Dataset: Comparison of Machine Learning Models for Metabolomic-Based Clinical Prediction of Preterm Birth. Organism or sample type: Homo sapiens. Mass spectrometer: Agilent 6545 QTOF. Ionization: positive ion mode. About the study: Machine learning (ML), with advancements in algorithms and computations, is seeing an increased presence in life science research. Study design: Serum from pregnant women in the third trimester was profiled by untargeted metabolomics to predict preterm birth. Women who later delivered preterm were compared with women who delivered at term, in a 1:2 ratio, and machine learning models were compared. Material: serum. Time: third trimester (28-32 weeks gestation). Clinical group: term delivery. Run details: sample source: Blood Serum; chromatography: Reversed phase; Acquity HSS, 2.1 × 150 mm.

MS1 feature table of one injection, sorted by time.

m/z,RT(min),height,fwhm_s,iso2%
445.278,9.23,3.4e3,4,-
235.166,9.23,2.0e3,6,-
427.267,9.23,1.4e3,4,-
483.224,9.23,1.2e3,3,-
410.255,9.24,4.5e3,13,-
319.187,9.24,8.9e2,5,-
249.145,9.24,8.2e2,5,-
293.207,9.24,3.4e3,5,-
593.366,9.24,1.1e3,14,-
311.218,9.25,6.3e3,4,-
397.254,9.25,3.6e3,4,-
512.322,9.25,8.8e2,12,-
306.263,9.26,5.7e3,4,-
511.286,9.26,3.4e3,6,-
388.242,9.28,3.9e3,12,-
186.185,9.29,3.8e3,4,-
227.200,9.29,2.2e3,4,-
571.856,9.29,1.0e3,10,-
310.200,9.29,8.7e2,4,-
381.259,9.30,4.4e3,5,-
753.495,9.30,2.8e3,11,-
388.744,9.30,1.5e3,12,-
295.189,9.30,2.5e3,4,-
279.098,9.30,1.7e3,4,-
305.207,9.30,1.6e3,5,-
330.225,9.30,1.2e3,4,-
571.354,9.31,1.7e3,12,-
351.155,9.31,1.2e3,3,-
148.580,9.31,1.1e3,3,-
111.116,9.31,1.0e3,4,-
317.170,9.31,9.4e2,6,-
301.131,9.31,8.7e2,4,-
325.197,9.31,4.9e3,4,-
199.169,9.31,1.2e3,4,-
239.161,9.31,1.1e3,4,-
313.200,9.31,1.0e3,5,-
91.007,9.32,1.2e3,95,-
266.639,9.33,6.8e3,5,-
423.197,9.34,4.7e3,4,-
423.233,9.34,1.9e3,3,-
704.513,9.34,8.3e2,11,-
347.181,9.35,1.3e3,4,-
709.469,9.35,5.6e3,11,6
549.341,9.35,2.3e3,14,-
482.322,9.35,1.2e3,7,-
366.228,9.36,1.2e3,13,-
261.182,9.36,8.8e2,4,-
365.171,9.37,1.3e3,5,-
524.850,9.37,1.3e3,12,-
326.195,9.37,2.6e3,4,-
546.863,9.38,9.1e2,12,-
336.164,9.39,9.2e2,5,-
511.286,9.39,4.4e3,4,-
415.209,9.39,1.0e3,5,-
490.309,9.39,8.3e2,13,-
353.229,9.40,3.0e3,3,-
527.328,9.41,3.2e3,12,-
329.207,9.41,3.4e3,9,-
439.263,9.42,1.9e3,4,-
349.197,9.42,3.9e3,4,-
660.487,9.43,1.1e3,11,-
186.185,9.43,1.1e3,4,-
291.155,9.44,1.7e3,4,-
157.083,9.44,1.2e3,124,-
505.817,9.45,2.1e3,12,-
276.195,9.45,1.3e3,4,-
502.837,9.46,1.5e3,13,-
367.207,9.46,3.2e3,4,-
70.991,9.46,1.7e3,86,-
485.144,9.46,1.1e3,5,-
478.291,9.47,1.7e3,4,-
118.122,9.47,1.2e3,132,-
305.207,9.47,1.2e3,15,-
265.108,9.47,1.0e3,4,-
505.314,9.48,4.4e3,14,-
513.244,9.48,2.3e3,5,-
480.824,9.48,1.9e3,11,-
281.172,9.48,1.1e3,5,-
483.303,9.48,5.2e3,12,-
325.176,9.49,8.6e2,8,-
337.103,9.50,2.6e3,4,-
333.166,9.50,1.4e3,4,-
387.269,9.50,1.7e3,5,-
481.326,9.50,9.2e2,12,-
483.804,9.51,2.3e3,12,-
317.171,9.52,3.8e3,4,-
359.218,9.52,3.1e3,5,-
368.114,9.52,1.6e3,3,-
502.291,9.52,1.2e3,4,-
239.127,9.52,1.1e3,4,-
539.312,9.52,1.1e3,3,-
346.132,9.52,1.1e3,4,-
287.632,9.52,9.1e2,5,-
604.291,9.52,9.0e2,4,-
610.307,9.53,1.4e3,3,-
288.632,9.53,1.5e3,4,-
287.129,9.53,9.1e2,4,-
279.156,9.54,4.2e3,9,-
140.068,9.54,3.1e3,6,-
622.419,9.54,2.3e3,11,-
627.297,9.54,1.2e3,4,-
283.187,9.54,9.9e2,12,-
504.304,9.55,6.5e3,4,-
104.106,9.55,8.6e2,5,-
260.638,9.55,2.3e3,5,-
616.461,9.55,1.4e3,11,-
590.319,9.56,1.9e3,3,-
364.179,9.56,9.2e2,5,-
644.401,9.56,9.1e2,12,-
568.337,9.56,3.1e3,4,-
303.646,9.56,8.3e2,4,-
200.201,9.57,1.1e3,5,-
357.277,9.57,9.9e2,4,-
291.646,9.58,3.5e3,5,-
622.388,9.59,1.4e3,11,-
461.289,9.60,5.9e3,11,-
373.197,9.60,2.3e3,5,-
458.811,9.60,2.0e3,11,-
600.375,9.61,1.9e3,10,-
168.578,9.62,3.1e3,4,-
189.091,9.62,1.1e3,4,-
347.160,9.62,9.4e2,4,-
347.181,9.63,1.4e3,4,-
257.174,9.63,1.2e3,5,-
271.136,9.63,1.9e3,5,-
341.126,9.63,1.0e3,4,-
481.275,9.64,2.6e3,3,-
285.101,9.64,1.0e3,4,-
90.976,9.64,1.0e3,3,-
615.271,9.64,8.3e2,3,-
500.273,9.64,5.8e3,3,-
69.994,9.64,4.0e3,99,-
258.623,9.64,3.3e3,3,-
335.218,9.64,2.7e3,3,-
485.309,9.64,2.5e3,5,-
313.096,9.64,1.7e3,4,-
311.125,9.64,1.7e3,3,-
439.235,9.64,1.7e3,3,-
282.623,9.64,1.3e3,3,-
252.126,9.64,1.2e3,3,-
513.244,9.64,1.0e3,4,-
226.951,9.64,1.0e3,2,-
597.897,9.64,8.9e2,11,-
357.201,9.64,8.6e2,3,-
439.276,9.65,5.3e3,9,-
475.226,9.65,3.1e3,2,-
317.171,9.65,2.6e3,3,-
367.207,9.65,2.4e3,3,-
211.100,9.65,1.0e3,3,-
363.176,9.66,4.7e3,9,-
448.289,9.66,2.1e3,3,-
295.188,9.66,1.6e3,11,-
572.435,9.66,1.5e3,10,-
425.213,9.66,2.4e3,3,-
578.362,9.66,2.2e3,15,-
270.623,9.66,2.0e3,2,-
436.798,9.66,1.7e3,10,-
503.319,9.66,1.3e3,7,-
524.273,9.67,3.1e3,3,-
493.275,9.67,9.5e2,2,-
293.150,9.67,1.2e3,2,-
627.297,9.68,3.3e3,2,-
334.197,9.68,2.5e3,8,-
575.884,9.68,1.0e3,14,-
597.359,9.68,9.0e2,3,-
678.294,9.68,8.3e2,3,-
303.646,9.69,2.9e3,5,-
621.280,9.69,1.1e3,8,-
558.292,9.69,2.1e3,5,-
835.979,9.69,8.7e2,3,-
281.643,9.69,8.7e2,5,-
288.633,9.70,5.7e3,6,-
548.298,9.70,3.2e3,3,-
287.632,9.70,2.6e3,6,-
546.794,9.70,1.7e3,4,100
564.306,9.70,8.6e2,6,-
798.977,9.71,4.4e3,3,-
287.129,9.71,2.4e3,5,-
289.631,9.71,2.4e3,6,-
547.296,9.71,1.8e3,4,-
855.563,9.71,1.7e3,10,-
483.247,9.71,1.2e3,6,-
822.977,9.71,8.4e2,4,-
604.290,9.71,2.5e3,7,14
550.302,9.71,1.8e3,5,-
200.201,9.72,2.4e3,5,-
563.311,9.72,1.8e3,6,-
271.657,9.72,1.3e3,6,-
825.986,9.72,1.2e3,5,-
813.986,9.72,3.1e3,4,-
810.977,9.72,1.7e3,3,-
559.294,9.72,1.3e3,5,-
294.206,9.72,1.0e3,6,-
104.106,9.73,7.0e3,7,-
551.312,9.73,6.3e3,4,-
560.297,9.73,1.2e3,5,-
558.793,9.73,8.6e2,5,-
255.193,9.74,2.9e3,7,-
562.300,9.74,8.6e2,4,-
811.537,9.74,3.1e3,9,12
519.348,9.74,1.8e3,4,-
300.633,9.74,1.5e3,5,-
634.307,9.74,1.3e3,4,-
305.135,9.74,1.2e3,4,-
265.142,9.74,1.2e3,3,-
563.373,9.74,1.1e3,5,-
223.133,9.74,8.4e2,4,-
972.576,9.76,2.7e3,3,15
475.322,9.76,2.8e3,4,-
448.288,9.77,1.3e3,4,-
628.296,9.77,9.5e2,8,-
431.296,9.77,4.9e3,4,-
553.871,9.78,1.5e3,12,-
414.785,9.78,1.4e3,11,-
236.221,9.78,1.0e3,4,-
140.068,9.79,3.3e3,4,-
219.195,9.79,2.6e3,4,-
528.408,9.79,1.1e3,9,-
132.003,9.79,1.0e3,19,-
417.263,9.79,5.2e3,10,-
341.207,9.79,8.9e2,8,-
314.340,9.80,1.0e3,9,-
411.270,9.81,4.5e3,3,-
307.166,9.81,3.6e3,4,-
511.249,9.81,3.6e3,6,-
556.349,9.81,3.5e3,12,-
495.254,9.81,1.3e3,3,-
454.290,9.82,2.1e3,4,-
395.751,9.82,1.9e3,11,-
363.176,9.82,1.3e3,4,-
89.507,9.82,1.2e3,21,-
273.109,9.83,3.9e3,4,-
347.161,9.83,1.2e3,4,-
534.336,9.84,5.3e3,11,-
395.249,9.84,4.7e3,11,-
767.511,9.84,4.8e3,10,9
125.986,9.84,2.5e3,19,-
202.590,9.84,1.6e3,3,-
532.359,9.84,1.1e3,12,-
186.956,9.84,1.0e3,20,-
279.194,9.85,4.7e3,4,-
437.192,9.85,1.5e3,10,-
68.993,9.85,1.0e3,20,-
391.163,9.85,2.0e3,4,-
453.280,9.85,1.2e3,6,-
379.207,9.87,1.8e3,4,-
311.197,9.87,1.1e3,4,-
531.858,9.87,2.0e3,12,-
508.337,9.87,1.2e3,6,-
673.422,9.88,8.7e2,14,-
297.146,9.89,1.1e3,5,-
515.312,9.89,8.3e2,3,-
271.187,9.90,1.4e3,4,-
381.223,9.90,2.7e3,6,-
347.217,9.90,9.0e2,9,-
339.213,9.91,2.9e3,3,-
365.192,9.92,9.2e2,5,-
512.323,9.93,6.2e3,12,-
509.845,9.93,2.5e3,12,-
84.959,9.93,1.4e3,20,-
651.409,9.94,1.4e3,13,-
373.236,9.95,1.5e3,11,-
568.335,9.95,1.0e3,4,-
513.326,9.95,1.0e3,13,-
546.353,9.95,2.9e3,4,-
218.102,9.95,8.6e2,4,-
315.193,9.96,2.3e3,4,-
317.207,9.96,1.0e3,7,-
292.654,9.96,9.0e2,4,-
651.911,9.96,8.6e2,14,-
489.338,9.97,5.6e3,7,-
310.156,9.97,2.8e3,4,30
142.976,9.97,1.0e3,18,-
484.382,9.97,8.9e2,6,-
215.106,9.97,1.1e3,4,-
161.096,9.98,1.3e3,4,-
206.101,9.98,1.3e3,3,-
718.529,9.98,1.0e3,11,-
570.354,9.98,2.2e3,4,-
101.950,9.98,1.2e3,19,-
269.137,9.98,9.5e2,4,-
393.157,9.98,9.3e2,4,-
451.264,9.98,9.1e2,4,-
185.588,9.99,2.4e3,4,-
299.161,9.99,2.0e3,4,-
209.117,9.99,1.4e3,4,-
194.593,9.99,1.4e3,5,-
249.183,9.99,1.4e3,6,-
629.897,9.99,1.2e3,13,-
363.156,9.99,1.0e3,4,-
487.832,9.99,2.7e3,10,-
370.257,9.99,2.1e3,4,-
70.991,9.99,1.8e3,21,-
395.202,9.99,1.2e3,4,-
629.396,10.00,1.9e3,12,-
423.197,10.01,1.0e3,6,-
626.918,10.01,9.9e2,11,-
488.333,10.01,1.5e3,9,-
479.319,10.01,8.8e2,12,-
437.211,10.02,1.5e3,3,-
476.273,10.03,4.5e3,4,-
277.215,10.03,8.2e2,4,-
331.187,10.03,3.6e3,7,-
246.623,10.03,2.5e3,4,-
157.083,10.04,9.9e2,19,-
313.234,10.04,8.4e2,6,-
269.208,10.05,1.4e3,10,-
257.150,10.05,1.3e3,3,-
327.192,10.05,1.3e3,5,-
491.313,10.05,1.2e3,10,-
495.292,10.05,8.9e2,3,-
523.249,10.06,1.0e3,10,-
605.407,10.06,8.3e2,13,-
607.383,10.06,2.8e3,13,-
465.819,10.06,2.5e3,12,-
329.207,10.06,1.9e3,3,-
674.502,10.06,1.2e3,12,-
140.068,10.07,3.0e3,2,-
457.306,10.07,8.8e2,12,-
604.905,10.08,1.2e3,13,-
603.297,10.08,2.7e3,7,-
268.649,10.09,2.1e3,6,-
296.145,10.09,1.5e3,6,-
297.146,10.10,4.5e3,6,-
524.298,10.10,3.1e3,4,-
580.290,10.10,3.0e3,6,11
298.144,10.10,1.9e3,7,-
276.633,10.10,1.7e3,6,-
526.301,10.10,1.7e3,5,-
808.474,10.10,1.2e3,5,-
522.795,10.10,1.2e3,4,-
595.255,10.10,8.4e2,7,-
280.170,10.10,8.3e2,6,-
762.978,10.10,2.9e3,3,-
459.246,10.10,1.2e3,6,-
799.979,10.10,1.1e3,4,-
597.280,10.10,9.7e2,8,-
295.643,10.11,1.3e3,7,-
913.604,10.11,1.2e3,8,-
277.631,10.11,8.3e2,7,-
796.971,10.11,8.2e2,4,-
962.591,10.11,1.7e3,5,-
534.292,10.11,1.6e3,6,-
269.643,10.11,8.5e2,7,-
525.297,10.12,1.7e3,4,-
540.821,10.13,1.1e3,4,-
790.993,10.13,1.5e3,4,-
292.654,10.14,3.4e3,6,-
445.311,10.14,1.6e3,6,-
869.578,10.15,1.6e3,11,-
582.892,10.16,1.5e3,14,-
267.171,10.16,4.6e3,4,-
585.370,10.16,3.1e3,15,-
309.181,10.16,2.6e3,4,-
98.984,10.16,1.9e3,5,-
298.176,10.16,1.9e3,4,-
239.163,10.17,9.6e2,5,-
583.393,10.18,1.0e3,12,-
140.068,10.19,3.2e3,5,-
635.432,10.19,7.0e3,10,6
446.785,10.19,3.3e3,11,-
630.476,10.19,9.9e2,11,-
605.327,10.19,9.7e2,3,-
443.806,10.20,2.4e3,11,-
564.360,10.21,1.0e3,12,-
435.293,10.21,8.3e2,12,-
544.336,10.22,4.3e3,4,-
561.380,10.22,1.2e3,13,-
281.156,10.22,8.2e2,6,-
349.161,10.22,1.2e3,3,-
365.192,10.23,2.3e3,5,-
447.286,10.23,1.0e3,10,-
280.654,10.24,2.3e3,5,-
321.240,10.24,1.1e3,7,-
319.223,10.25,1.9e3,7,-
680.431,10.25,9.7e2,14,-
563.357,10.25,4.6e3,13,-
560.879,10.25,2.0e3,13,-
424.271,10.29,6.2e3,11,-
825.552,10.29,2.3e3,11,-
421.793,10.29,1.9e3,10,-
319.187,10.29,1.0e3,4,-
243.135,10.29,9.6e2,6,-
542.346,10.29,1.0e3,14,-
287.197,10.30,3.7e3,4,-
125.986,10.30,2.4e3,69,-
204.138,10.30,3.4e3,4,-
431.314,10.30,8.3e2,4,-
424.772,10.31,2.6e3,11,-
371.179,10.31,1.1e3,3,-
379.207,10.31,9.3e2,4,-
826.555,10.31,8.4e2,11,-
541.343,10.31,6.1e3,13,-
372.273,10.31,2.6e3,3,-
293.207,10.31,2.4e3,7,-
281.210,10.31,1.5e3,4,-
344.234,10.31,9.8e2,3,-
203.599,10.32,2.1e3,4,-
345.166,10.32,9.1e2,5,-
539.367,10.32,1.5e3,12,-
